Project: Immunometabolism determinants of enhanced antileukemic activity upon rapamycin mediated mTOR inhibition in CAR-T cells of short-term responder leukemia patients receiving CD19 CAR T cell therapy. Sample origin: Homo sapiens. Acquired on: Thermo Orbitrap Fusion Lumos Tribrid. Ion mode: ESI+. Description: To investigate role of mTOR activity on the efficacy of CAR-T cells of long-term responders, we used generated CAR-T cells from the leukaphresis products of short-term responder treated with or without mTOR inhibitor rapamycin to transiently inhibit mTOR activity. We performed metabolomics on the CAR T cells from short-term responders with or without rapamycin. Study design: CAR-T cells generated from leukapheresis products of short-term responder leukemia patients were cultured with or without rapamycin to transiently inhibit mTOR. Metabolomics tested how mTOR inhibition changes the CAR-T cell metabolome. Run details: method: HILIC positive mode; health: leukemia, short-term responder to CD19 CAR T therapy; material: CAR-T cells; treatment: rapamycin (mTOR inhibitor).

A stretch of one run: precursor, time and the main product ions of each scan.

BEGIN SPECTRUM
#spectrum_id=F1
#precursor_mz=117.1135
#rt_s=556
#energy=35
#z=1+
m/z  intensity [%]
59.0602  100
42.0337  34
END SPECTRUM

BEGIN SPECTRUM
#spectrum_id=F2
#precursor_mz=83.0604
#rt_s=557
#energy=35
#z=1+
m/z  intensity [%]
42.0337  100
END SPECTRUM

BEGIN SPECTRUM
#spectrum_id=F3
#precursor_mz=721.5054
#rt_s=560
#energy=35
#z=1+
m/z  intensity [%]
191.0590  100
379.4347  88
379.4074  85
209.2162  75
638.5299  73
95.1124  73
541.6576  70
74.0522  68
159.8696  66
207.9546  66
163.0010  63
END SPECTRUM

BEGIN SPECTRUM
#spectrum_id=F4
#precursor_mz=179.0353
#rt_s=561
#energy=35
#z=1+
m/z  intensity [%]
138.9924  100
62.9289  53
79.9554  42
121.9659  24
179.0349  20
162.0084  16
103.9553  6
97.9660  6
144.9818  5
120.9818  5
42.0337  4
END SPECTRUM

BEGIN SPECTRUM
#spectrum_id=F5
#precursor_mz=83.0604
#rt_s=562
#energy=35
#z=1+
m/z  intensity [%]
42.0338  100
END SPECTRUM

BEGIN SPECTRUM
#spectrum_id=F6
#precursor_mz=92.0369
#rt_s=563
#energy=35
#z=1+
m/z  intensity [%]
50.7254  100
57.7293  65
42.6962  57
82.8547  56
END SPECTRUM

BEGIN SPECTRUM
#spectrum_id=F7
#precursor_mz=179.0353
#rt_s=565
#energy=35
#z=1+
m/z  intensity [%]
138.9924  100
62.9288  51
79.9553  40
121.9658  23
179.0349  19
162.0082  18
103.9553  6
97.9658  6
144.9818  4
120.9817  4
END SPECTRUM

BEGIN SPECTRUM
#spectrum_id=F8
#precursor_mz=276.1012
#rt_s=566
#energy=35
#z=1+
m/z  intensity [%]
276.1013  100
50.7250  88
83.8035  52
50.1647  48
98.1792  47
87.8696  44
61.4385  44
55.2680  44
50.4311  43
48.4892  43
47.6213  42
49.0984  42
END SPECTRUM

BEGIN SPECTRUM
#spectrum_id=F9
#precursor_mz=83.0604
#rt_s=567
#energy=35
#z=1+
m/z  intensity [%]
42.0337  100
END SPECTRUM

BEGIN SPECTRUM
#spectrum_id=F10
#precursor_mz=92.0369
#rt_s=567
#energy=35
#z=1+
m/z  intensity [%]
50.7249  100
63.8670  45
71.3978  39
65.7633  38
END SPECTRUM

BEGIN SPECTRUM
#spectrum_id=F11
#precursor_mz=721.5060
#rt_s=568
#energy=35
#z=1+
m/z  intensity [%]
584.7511  100
88.9642  94
184.8923  91
215.0772  91
480.6840  89
END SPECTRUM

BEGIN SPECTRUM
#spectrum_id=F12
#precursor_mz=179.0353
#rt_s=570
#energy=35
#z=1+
m/z  intensity [%]
138.9924  100
62.9288  46
79.9554  33
179.0350  21
121.9659  20
162.0083  16
103.9553  6
97.9659  5
144.9820  4
120.9819  4
42.0336  3
73.0281  3
END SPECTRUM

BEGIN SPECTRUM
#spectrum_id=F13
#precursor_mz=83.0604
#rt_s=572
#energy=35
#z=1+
m/z  intensity [%]
42.0337  100
END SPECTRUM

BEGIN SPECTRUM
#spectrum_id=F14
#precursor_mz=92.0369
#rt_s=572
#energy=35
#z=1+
m/z  intensity [%]
50.7247  100
44.1622  88
76.4408  87
59.4131  85
75.4095  79
66.2524  68
84.6254  67
49.6179  63
END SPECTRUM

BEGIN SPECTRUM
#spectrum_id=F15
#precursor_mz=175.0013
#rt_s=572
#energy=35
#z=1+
m/z  intensity [%]
74.9611  100
92.0642  50
161.9994  45
97.0178  41
110.0126  40
124.1395  38
END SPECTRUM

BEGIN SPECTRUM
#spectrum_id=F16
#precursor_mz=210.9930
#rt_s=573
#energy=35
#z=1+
m/z  intensity [%]
193.1330  100
151.1227  98
95.0602  77
95.0854  46
87.0180  42
43.0178  39
53.0582  39
53.0501  38
82.0528  37
76.8985  36
END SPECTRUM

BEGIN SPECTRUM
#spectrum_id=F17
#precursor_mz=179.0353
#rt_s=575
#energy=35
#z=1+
m/z  intensity [%]
138.9924  100
62.9288  55
79.9554  44
121.9659  17
103.9553  15
179.0348  15
148.9881  14
120.9818  13
162.0086  8
73.0282  7
97.9660  6
42.0337  5
45.0333  3
END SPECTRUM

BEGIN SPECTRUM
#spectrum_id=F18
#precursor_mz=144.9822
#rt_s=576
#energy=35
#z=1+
m/z  intensity [%]
62.9289  100
104.0573  99
121.9659  41
96.0523  13
95.0489  9
144.9819  8
103.9553  7
END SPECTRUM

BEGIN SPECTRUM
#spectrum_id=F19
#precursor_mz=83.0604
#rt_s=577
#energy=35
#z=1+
m/z  intensity [%]
42.0337  100
END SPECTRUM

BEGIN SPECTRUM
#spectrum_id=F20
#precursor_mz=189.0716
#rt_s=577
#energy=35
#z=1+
m/z  intensity [%]
125.8768  100
59.0403  88
56.9897  85
58.9128  85
175.0667  79
END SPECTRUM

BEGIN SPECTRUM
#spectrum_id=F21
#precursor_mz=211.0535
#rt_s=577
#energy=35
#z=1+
m/z  intensity [%]
211.0534  100
193.1332  57
151.1227  45
114.8578  29
90.9825  29
46.8983  27
109.1175  26
105.0606  26
81.0698  25
71.0101  25
191.2175  24
109.0759  24
44.9260  23
END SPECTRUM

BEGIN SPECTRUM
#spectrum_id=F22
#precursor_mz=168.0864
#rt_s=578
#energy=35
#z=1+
m/z  intensity [%]
122.0872  100
105.0606  30
121.0838  16
104.0573  8
95.0763  5
80.0574  3
END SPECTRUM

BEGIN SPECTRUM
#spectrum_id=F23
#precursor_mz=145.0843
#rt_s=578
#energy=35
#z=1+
m/z  intensity [%]
104.0573  100
62.9289  86
121.9659  28
103.9554  14
96.0523  12
95.0489  8
78.0417  6
77.0384  4
END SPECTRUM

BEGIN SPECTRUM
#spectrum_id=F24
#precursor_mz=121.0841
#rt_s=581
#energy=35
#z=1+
m/z  intensity [%]
105.0607  100
96.0523  30
93.0607  18
97.0556  15
95.0764  11
92.0574  8
95.0488  7
78.0417  7
94.0730  7
104.0573  6
56.0493  5
107.0514  4
106.0477  3
END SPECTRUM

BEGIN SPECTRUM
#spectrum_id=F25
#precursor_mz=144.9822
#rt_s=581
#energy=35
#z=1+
m/z  intensity [%]
62.9289  100
104.0573  99
121.9659  32
103.9554  17
96.0522  12
95.0489  8
78.0417  5
77.0383  4
144.9819  3
END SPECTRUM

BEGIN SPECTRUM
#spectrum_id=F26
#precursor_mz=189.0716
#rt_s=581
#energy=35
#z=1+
m/z  intensity [%]
50.7250  100
71.1988  81
63.4944  79
53.3161  74
106.5764  74
72.5635  66
71.0063  65
78.5057  65
89.2271  63
132.5362  61
72.6096  60
77.4842  58
78.2399  55
END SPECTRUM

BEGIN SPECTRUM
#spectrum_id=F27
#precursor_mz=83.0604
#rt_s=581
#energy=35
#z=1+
m/z  intensity [%]
42.0337  100
END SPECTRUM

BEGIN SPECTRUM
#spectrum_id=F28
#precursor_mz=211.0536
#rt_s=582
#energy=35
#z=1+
m/z  intensity [%]
211.0530  100
109.0759  65
193.1333  63
96.0680  55
95.0598  49
122.0871  41
140.1149  35
44.0663  35
69.8997  34
END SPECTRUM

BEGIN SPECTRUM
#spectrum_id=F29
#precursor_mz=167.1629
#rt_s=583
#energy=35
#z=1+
m/z  intensity [%]
121.0838  100
104.0573  32
94.0729  5
79.0539  4
END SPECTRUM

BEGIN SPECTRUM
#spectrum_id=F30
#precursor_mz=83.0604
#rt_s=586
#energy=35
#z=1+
m/z  intensity [%]
42.0337  100
END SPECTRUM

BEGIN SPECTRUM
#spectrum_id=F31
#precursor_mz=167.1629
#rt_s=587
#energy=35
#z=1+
m/z  intensity [%]
121.0838  100
104.0573  29
94.0730  5
79.0540  4
END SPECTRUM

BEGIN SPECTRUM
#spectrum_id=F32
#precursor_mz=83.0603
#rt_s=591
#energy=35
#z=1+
m/z  intensity [%]
42.0337  100
END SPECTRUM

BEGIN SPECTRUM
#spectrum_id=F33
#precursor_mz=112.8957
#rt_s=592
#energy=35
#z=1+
m/z  intensity [%]
112.8955  100
70.0649  77
43.0290  77
44.0494  71
69.0447  60
56.0493  45
102.8935  44
END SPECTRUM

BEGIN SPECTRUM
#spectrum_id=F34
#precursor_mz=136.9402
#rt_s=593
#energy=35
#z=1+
m/z  intensity [%]
92.0572  100
68.9030  95
71.9431  94
126.1359  90
47.9369  84
END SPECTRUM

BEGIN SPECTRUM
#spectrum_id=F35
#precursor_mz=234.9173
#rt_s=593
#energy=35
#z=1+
m/z  intensity [%]
136.9398  100
END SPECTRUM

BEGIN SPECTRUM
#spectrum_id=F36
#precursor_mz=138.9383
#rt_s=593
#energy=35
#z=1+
m/z  intensity [%]
40.9611  100
END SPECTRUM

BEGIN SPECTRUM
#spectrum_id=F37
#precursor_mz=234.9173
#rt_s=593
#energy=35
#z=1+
m/z  intensity [%]
138.9380  100
136.9398  54
END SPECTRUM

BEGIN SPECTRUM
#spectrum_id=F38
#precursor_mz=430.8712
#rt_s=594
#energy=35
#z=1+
m/z  intensity [%]
136.9399  100
234.9170  41
END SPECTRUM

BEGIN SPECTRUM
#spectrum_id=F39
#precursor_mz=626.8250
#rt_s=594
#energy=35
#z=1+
m/z  intensity [%]
136.9400  100
234.9171  64
332.8940  36
END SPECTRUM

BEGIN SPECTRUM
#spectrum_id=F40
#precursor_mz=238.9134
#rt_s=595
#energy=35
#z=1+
m/z  intensity [%]
138.9380  100
140.9359  41
140.9417  12
175.0987  10
47.0511  9
END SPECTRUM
